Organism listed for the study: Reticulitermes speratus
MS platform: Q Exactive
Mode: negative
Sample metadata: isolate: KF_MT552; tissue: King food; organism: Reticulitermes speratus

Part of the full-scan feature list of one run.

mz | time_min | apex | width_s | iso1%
328.9044 | 26.83 | 1.3e4 | 35 | -
328.9845 | 26.83 | 1.3e4 | 28 | -
258.9592 | 26.83 | 1.1e4 | 48 | -
363.8917 | 26.83 | 9.2e3 | 95 | -
308.9058 | 26.86 | 1.2e4 | 104 | -
245.0667 | 26.86 | 1.0e4 | 76 | -
333.1197 | 26.86 | 1.0e4 | 60 | -
317.8307 | 26.90 | 1.0e4 | 77 | -
289.9729 | 26.93 | 1.3e4 | 230 | -
237.8879 | 26.93 | 9.7e3 | 85 | -
341.1608 | 26.93 | 9.6e3 | 39 | -
254.9395 | 26.93 | 9.5e3 | 106 | -
254.9759 | 26.95 | 1.3e4 | 65 | -
299.1867 | 26.95 | 1.2e4 | 11 | -
357.1923 | 26.95 | 1.1e4 | 81 | -
241.1080 | 26.95 | 1.1e4 | 52 | -
334.9561 | 26.95 | 9.0e3 | 14 | -
445.2089 | 26.98 | 1.3e4 | 13 | -
361.9712 | 26.98 | 9.8e3 | 37 | -
387.1668 | 26.98 | 9.3e3 | 48 | -
255.9346 | 26.98 | 9.1e3 | 72 | -
288.9283 | 26.98 | 9.0e3 | 80 | -
447.2246 | 27.01 | 9.3e3 | 71 | -
407.8623 | 27.04 | 9.5e3 | 49 | -
961.6075 | 27.07 | 3.1e4 | 9 | 97
313.1297 | 27.07 | 1.3e4 | 17 | -
373.1874 | 27.07 | 1.2e4 | 20 | -
283.9295 | 27.07 | 9.9e3 | 88 | -
271.0826 | 27.10 | 1.0e4 | 77 | -
343.1765 | 27.13 | 9.5e3 | 11 | -
505.3334 | 27.16 | 1.6e4 | 17 | -
297.1346 | 27.16 | 1.0e4 | 41 | -
331.1767 | 27.16 | 9.7e3 | 15 | -
302.8991 | 27.20 | 9.5e3 | 22 | -
509.4581 | 27.23 | 1.4e4 | 11 | -
387.8344 | 27.23 | 1.2e4 | 81 | -
274.9372 | 27.23 | 1.1e4 | 13 | -
431.1932 | 27.26 | 9.5e3 | 31 | -
387.1153 | 27.29 | 1.0e4 | 36 | -
359.1352 | 27.32 | 1.2e4 | 25 | -
411.0079 | 27.32 | 9.5e3 | 78 | -
343.8939 | 27.35 | 1.6e4 | 39 | -
329.1246 | 27.35 | 1.3e4 | 27 | -
294.9468 | 27.35 | 1.2e4 | 86 | -
417.1775 | 27.35 | 1.0e4 | 34 | -
347.1352 | 27.35 | 9.6e3 | 43 | -
281.0032 | 27.35 | 9.3e3 | 63 | -
391.0321 | 27.38 | 1.7e4 | 23 | -
344.8661 | 27.38 | 1.0e4 | 28 | -
271.0074 | 27.48 | 1.9e4 | 119 | -
255.0874 | 27.48 | 1.1e4 | 87 | -
333.1197 | 27.48 | 1.1e4 | 23 | -
437.9907 | 27.48 | 1.1e4 | 39 | -
500.7857 | 27.54 | 5.5e4 | 11 | -
315.1355 | 27.54 | 9.1e3 | 95 | -
292.8967 | 27.57 | 1.2e4 | 59 | -
356.9242 | 27.57 | 9.3e3 | 25 | -
341.1242 | 27.57 | 9.2e3 | 15 | -
317.8807 | 27.61 | 1.3e4 | 167 | -
436.8164 | 27.64 | 1.1e4 | 110 | -
391.1618 | 27.64 | 1.1e4 | 41 | -
369.8443 | 27.72 | 1.0e4 | 38 | -
348.9848 | 27.75 | 8.9e3 | 31 | -
391.8881 | 27.78 | 1.2e4 | 207 | -
359.1354 | 27.78 | 1.2e4 | 41 | -
229.1442 | 27.78 | 1.0e4 | 88 | -
361.9713 | 27.78 | 9.7e3 | 23 | -
339.8775 | 27.78 | 8.9e3 | 21 | -
424.8189 | 27.80 | 1.1e4 | 148 | -
319.9059 | 27.80 | 9.2e3 | 67 | -
447.2245 | 27.83 | 9.1e3 | 46 | -
230.9860 | 27.86 | 1.4e4 | 30 | -
302.8989 | 27.86 | 9.1e3 | 72 | -
305.9265 | 27.95 | 1.5e4 | 9 | -
351.8680 | 27.95 | 1.2e4 | 15 | -
482.8124 | 27.98 | 1.1e4 | 116 | -
489.2357 | 27.98 | 9.3e3 | 14 | -
346.1778 | 28.01 | 2.5e4 | 7 | -
260.9969 | 28.01 | 1.3e4 | 51 | -
349.9450 | 28.01 | 1.3e4 | 21 | -
307.9376 | 28.01 | 1.0e4 | 9 | -
371.1716 | 28.04 | 8.8e3 | 52 | -
518.2377 | 28.09 | 1.0e4 | 30 | -
391.8716 | 28.09 | 9.9e3 | 30 | -
243.1237 | 28.12 | 1.0e4 | 89 | -
357.1560 | 28.12 | 1.0e4 | 150 | -
409.3118 | 28.15 | 3.6e4 | 12 | 34
459.3288 | 28.15 | 1.2e4 | 35 | -
463.2196 | 28.15 | 1.1e4 | 95 | -
259.9337 | 28.15 | 1.1e4 | 54 | -
440.9249 | 28.15 | 9.1e3 | 23 | -
297.0475 | 28.15 | 8.8e3 | 32 | -
301.1659 | 28.18 | 9.8e3 | 48 | -
341.2338 | 28.18 | 9.2e3 | 21 | -
401.1822 | 28.22 | 1.3e4 | 85 | -
260.9829 | 28.25 | 1.1e4 | 76 | -
241.1080 | 28.27 | 1.0e4 | 48 | -
340.8596 | 28.34 | 9.9e3 | 30 | -
717.5211 | 28.37 | 3.5e4 | 11 | 47
290.9341 | 28.37 | 1.2e4 | 102 | -
